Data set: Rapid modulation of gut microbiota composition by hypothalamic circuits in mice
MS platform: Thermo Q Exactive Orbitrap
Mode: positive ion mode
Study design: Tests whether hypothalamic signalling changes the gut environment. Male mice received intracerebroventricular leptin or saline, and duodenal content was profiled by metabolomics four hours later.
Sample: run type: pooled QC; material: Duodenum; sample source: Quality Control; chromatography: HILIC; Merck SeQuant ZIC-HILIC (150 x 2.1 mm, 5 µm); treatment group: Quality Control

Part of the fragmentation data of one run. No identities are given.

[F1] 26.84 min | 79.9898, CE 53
53.0219:100 75.1836:89

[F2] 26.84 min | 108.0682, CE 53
50.1721:17 58.3655:20 63.0000:100

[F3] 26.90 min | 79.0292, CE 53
52.0186:100 79.0292:6

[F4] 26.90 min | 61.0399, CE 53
61.0400:66 61.0781:15 61.0845:100

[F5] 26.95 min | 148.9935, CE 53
54.8290:26 59.5475:26 65.0827:27 92.0024:100 136.1749:33

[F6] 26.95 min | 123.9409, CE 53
59.0681:26 77.0916:100

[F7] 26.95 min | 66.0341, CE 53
50.5566:2 50.6165:2 50.8918:2 51.1813:2 51.3800:2 51.8555:2 53.7454:2 53.7513:2 53.7594:2 53.8906:2 54.0171:2 54.9419:2 55.2060:2 57.0007:2 57.9248:3 59.6776:2 60.0099:2 60.5262:2 60.9419:2 61.9123:2 63.3116:2 63.9065:2 66.0341:100

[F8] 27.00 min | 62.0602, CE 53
57.1816:9 62.0603:100

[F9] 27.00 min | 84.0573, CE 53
56.0497:100 70.1015:30

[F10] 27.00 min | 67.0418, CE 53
56.0886:99 61.6897:100

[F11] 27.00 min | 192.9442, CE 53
56.0108:26 83.0388:39 91.9997:39 92.0048:71 117.1149:30 151.0625:53 152.0655:100

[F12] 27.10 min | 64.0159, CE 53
53.4200:54 64.0184:100

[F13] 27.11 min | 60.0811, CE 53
60.0448:7 60.0559:1 60.0811:100

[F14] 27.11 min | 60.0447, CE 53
60.0447:7 60.0559:2 60.0811:100

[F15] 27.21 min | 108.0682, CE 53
62.9998:100 67.0417:23 72.0807:23 89.9513:20

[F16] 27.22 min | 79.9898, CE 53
51.4191:82 53.0024:100 54.7905:78 61.9728:91 77.6281:96

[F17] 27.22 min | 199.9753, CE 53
92.0031:100 111.1249:40 170.1305:44 197.9035:52

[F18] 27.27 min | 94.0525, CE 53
52.0186:100 58.8637:47 61.3687:38 68.8014:44 70.1795:42 83.0614:41 91.5544:45

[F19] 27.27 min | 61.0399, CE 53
61.0399:100 61.0844:73

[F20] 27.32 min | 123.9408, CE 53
77.0912:100 83.0602:24 92.0039:21

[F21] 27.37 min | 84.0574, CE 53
56.0499:100 79.9430:37

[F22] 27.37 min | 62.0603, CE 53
52.4334:8 52.9730:9 55.1936:9 59.0175:9 59.5553:10 62.0603:100

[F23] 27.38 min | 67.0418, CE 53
60.6421:100

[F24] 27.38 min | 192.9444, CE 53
50.6445:50 65.6558:56 67.2664:58 91.8797:70 92.0013:66 134.7197:68 150.3916:59 152.0650:100

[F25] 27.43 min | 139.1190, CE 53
75.0939:24 83.8819:27 92.0021:41 92.1103:100 121.0397:40

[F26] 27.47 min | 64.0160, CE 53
53.4006:25 54.9188:23 57.8460:25 64.0185:100

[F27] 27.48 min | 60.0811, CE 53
60.0447:9 60.0560:1 60.0811:100

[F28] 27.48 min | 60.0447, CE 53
60.0447:9 60.0560:1 60.0811:100

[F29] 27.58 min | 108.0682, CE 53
50.0786:20 63.0000:100 91.9996:30 92.0045:42

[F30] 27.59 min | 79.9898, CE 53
53.8326:68 58.1234:78 65.9910:100
